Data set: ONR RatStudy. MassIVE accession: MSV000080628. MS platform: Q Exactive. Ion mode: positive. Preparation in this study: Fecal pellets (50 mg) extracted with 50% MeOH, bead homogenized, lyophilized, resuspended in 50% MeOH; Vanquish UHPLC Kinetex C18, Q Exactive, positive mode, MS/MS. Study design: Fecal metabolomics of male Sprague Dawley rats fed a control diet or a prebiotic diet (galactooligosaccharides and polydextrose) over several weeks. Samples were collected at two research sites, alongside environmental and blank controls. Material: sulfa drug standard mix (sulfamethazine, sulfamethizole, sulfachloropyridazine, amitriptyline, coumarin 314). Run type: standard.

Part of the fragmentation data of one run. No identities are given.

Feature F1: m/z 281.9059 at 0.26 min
large (above 30% of base peak) at m/z 214.0068 90.9767 263.9003.
medium (5-30%) at m/z 82.9449 271.9876 162.1953.

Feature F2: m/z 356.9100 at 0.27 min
large (above 30% of base peak) at m/z 90.9767 220.9348 288.9217.

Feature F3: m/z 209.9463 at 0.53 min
large (above 30% of base peak) at m/z 149.0599 105.0335 84.9599.
medium (5-30%) at m/z 144.9612 142.0613 64.0163 116.9661 87.0442 167.9774 150.0663 128.9504 187.9167 186.9653 102.9704 97.9915.
small (below 5%) at m/z 143.9971 185.9883 56.9654 85.9632 203.9388 175.0967 145.0000 126.9899 168.0776 157.9928 146.9613 69.0706 205.9290.

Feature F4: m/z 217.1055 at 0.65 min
large (above 30% of base peak) at m/z 217.1054 176.9718 194.9436.
medium (5-30%) at m/z 173.0813 155.0704 111.0442 194.9824 128.9507.
small (below 5%) at m/z 177.0073 146.9619 176.9329 174.9767 192.9490 199.0962 149.0126 83.0491 129.0549 174.0852 55.0548 88.9525 183.1012 95.0856 122.0196 89.0599 181.0842 84.9599 163.1477 88.9688.

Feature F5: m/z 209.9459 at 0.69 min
large (above 30% of base peak) at m/z 149.0599 105.0337 144.9611 84.9600.
medium (5-30%) at m/z 142.0614 116.9664 64.0161 87.0443 167.9775 187.9171 143.9971 102.9704 125.9861 205.9283 145.0011.
small (below 5%) at m/z 168.0769 97.9915 185.9880 59.0497 157.9935 56.9655 150.0663 186.9657 109.1018 139.9827.

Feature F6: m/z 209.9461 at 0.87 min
large (above 30% of base peak) at m/z 149.0599 105.0336 144.9613 84.9599.
medium (5-30%) at m/z 142.0615 116.9664 167.9771 64.0162 87.0442 186.9653 143.9967 187.9167 157.9929 56.9653 145.0002 150.0666 185.9884 168.0773.
small (below 5%) at m/z 102.9707 97.9917 95.0856 85.9632 116.0016 126.9893 205.9283 175.0970.

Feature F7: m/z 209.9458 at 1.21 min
large (above 30% of base peak) at m/z 149.0598 105.0336 144.9611 84.9599.
medium (5-30%) at m/z 142.0611 116.9662 64.0162 167.9769 87.0443 143.9973 168.0772.
small (below 5%) at m/z 186.9645 205.9273 102.9703 97.9913 145.0001 187.9163 56.9653 125.9864 128.9508 150.0663 175.0970 81.0702 116.0019 95.0855 185.9877 59.0497.

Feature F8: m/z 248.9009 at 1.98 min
large (above 30% of base peak) at m/z 224.9279 226.9237 226.9541 208.9425 161.0959 201.9327 203.9386.
medium (5-30%) at m/z 162.0421 183.9225 84.9598 224.9482 192.9102 185.9279 162.1001 150.0679 124.0871 219.9449 143.9976 219.8868 174.9008 125.0904 176.1177 213.7899.

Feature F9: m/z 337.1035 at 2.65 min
large (above 30% of base peak) at m/z 337.1045.
medium (5-30%) at m/z 232.9288 149.0714 250.9393 249.9380 81.9833.

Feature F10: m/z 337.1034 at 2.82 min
large (above 30% of base peak) at m/z 337.1041.
medium (5-30%) at m/z 232.9287 250.9381.
small (below 5%) at m/z 135.4245 165.3394 230.3822 115.3622 75.5446 50.4140 60.2160 51.3915.

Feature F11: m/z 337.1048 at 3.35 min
large (above 30% of base peak) at m/z 337.1042.
medium (5-30%) at m/z 232.9284 250.9380.
small (below 5%) at m/z 259.7402 78.9041 155.8158 68.0917.

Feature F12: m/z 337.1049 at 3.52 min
large (above 30% of base peak) at m/z 337.1050 232.9297.
medium (5-30%) at m/z 250.9388 214.9180 297.0081 59.0497.
small (below 5%) at m/z 149.0711 80.9478 71.8770 55.0751.

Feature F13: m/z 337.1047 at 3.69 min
large (above 30% of base peak) at m/z 337.1044 232.9285.
medium (5-30%) at m/z 204.9346.
small (below 5%) at m/z 223.0996 78.0195.

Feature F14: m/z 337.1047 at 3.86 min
large (above 30% of base peak) at m/z 337.1047 232.9285.
medium (5-30%) at m/z 250.9388 134.0783 80.9483.
small (below 5%) at m/z 127.9969 163.9812.

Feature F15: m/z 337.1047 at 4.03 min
large (above 30% of base peak) at m/z 337.1044 232.9284.
medium (5-30%) at m/z 250.9390 101.0599 214.9167 90.9764.
small (below 5%) at m/z 85.9468 295.9503 297.7374 56.9844.

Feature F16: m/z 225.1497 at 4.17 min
large (above 30% of base peak) at m/z 162.0077 225.1491 113.9638 141.9587 159.9694 161.9699 84.9599 143.9970 117.9800.
medium (5-30%) at m/z 200.9726 155.9748 131.9744 114.9565 177.9564 184.0252 143.9592 116.9721 139.9882 115.9644 184.9855 72.9375 101.9502 140.9960 180.0182 132.9669 102.9704 156.9824 201.9741.

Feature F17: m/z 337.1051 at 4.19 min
large (above 30% of base peak) at m/z 337.1041 232.9283.
medium (5-30%) at m/z 296.1516 250.9394 243.1243 163.0628 278.2570.
small (below 5%) at m/z 130.8846 74.9205.

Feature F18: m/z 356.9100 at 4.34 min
large (above 30% of base peak) at m/z 90.9768 220.9352.
medium (5-30%) at m/z 288.9213 161.0962 249.1861.
small (below 5%) at m/z 270.9085 80.9481 227.7541 156.1015 280.9617 173.0273 93.0575.

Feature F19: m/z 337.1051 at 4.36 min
large (above 30% of base peak) at m/z 337.1042 232.9277.
medium (5-30%) at m/z 250.9380 80.9480 214.9179 204.9321.
small (below 5%) at m/z 296.1498 171.0613.

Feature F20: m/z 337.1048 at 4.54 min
large (above 30% of base peak) at m/z 337.1042 232.9281.
medium (5-30%) at m/z 250.9392 214.9175 90.9767 204.9338 149.0708 178.9843 80.9480.
small (below 5%) at m/z 84.9599 205.2004 270.1650.

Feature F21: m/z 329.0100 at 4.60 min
large (above 30% of base peak) at m/z 98.9843.
medium (5-30%) at m/z 174.9927 90.9768 176.9888 220.9354.

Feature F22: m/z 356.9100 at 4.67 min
large (above 30% of base peak) at m/z 90.9768 220.9350.
medium (5-30%) at m/z 288.9217.
small (below 5%) at m/z 161.0966 80.9481 249.1846.

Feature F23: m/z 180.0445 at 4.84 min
large (above 30% of base peak) at m/z 56.9653 97.9915 116.0021.
medium (5-30%) at m/z 116.9720 105.0336 139.9882 111.9685.
small (below 5%) at m/z 139.0181 155.9752 113.9637 134.0127 123.0443 73.0287 129.9790 139.0271.

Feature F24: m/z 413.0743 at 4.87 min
large (above 30% of base peak) at m/z 413.0743.
medium (5-30%) at m/z 90.9767 341.1721 280.9978 225.7853 188.8102.

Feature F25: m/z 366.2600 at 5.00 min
large (above 30% of base peak) at m/z 366.2615 320.2565 90.9768.
medium (5-30%) at m/z 80.9481 281.3445 64.9779 162.9972 90.9824.
small (below 5%) at m/z 53.9542.

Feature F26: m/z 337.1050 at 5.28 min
large (above 30% of base peak) at m/z 337.1040 296.1506 90.9768.
medium (5-30%) at m/z 149.0712 158.9640 80.9481 133.9825 226.9516 213.1150 95.0854 93.8926 101.0595.

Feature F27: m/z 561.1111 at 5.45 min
large (above 30% of base peak) at m/z 561.1099 559.5172.
medium (5-30%) at m/z 133.0862 90.9771 539.6279 129.1149 326.3911 89.0601 208.8564 64.9779 167.8216 181.1521 60.9490.

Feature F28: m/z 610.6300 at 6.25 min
large (above 30% of base peak) at m/z 282.2784 310.3092 565.5673 309.3259 281.2944.
medium (5-30%) at m/z 299.3042 327.3369 283.2839 311.3141 566.5706 299.0615.
small (below 5%) at m/z 91.0574 355.0685 285.0114 328.3407 510.7281 59.0498 217.9573 403.9440 289.8180 408.0160.

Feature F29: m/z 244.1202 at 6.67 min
large (above 30% of base peak) at m/z 244.1214 178.9600 180.9550 114.9564 162.0658 201.9758 116.9519.
medium (5-30%) at m/z 132.9675 107.0604 226.1803 203.9710 162.0429 116.9720 203.0928 216.1251 203.1292 202.0956 185.0831 160.9497 135.9700 201.1141 158.9854 133.9739 196.9695 162.9075 153.0668 108.9888.
small (below 5%) at m/z 204.1124.

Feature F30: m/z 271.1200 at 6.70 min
large (above 30% of base peak) at m/z 230.1402 231.1244.
medium (5-30%) at m/z 148.0867 162.9976 135.0032 238.9445 246.0221 87.9777 131.1768 111.0190.
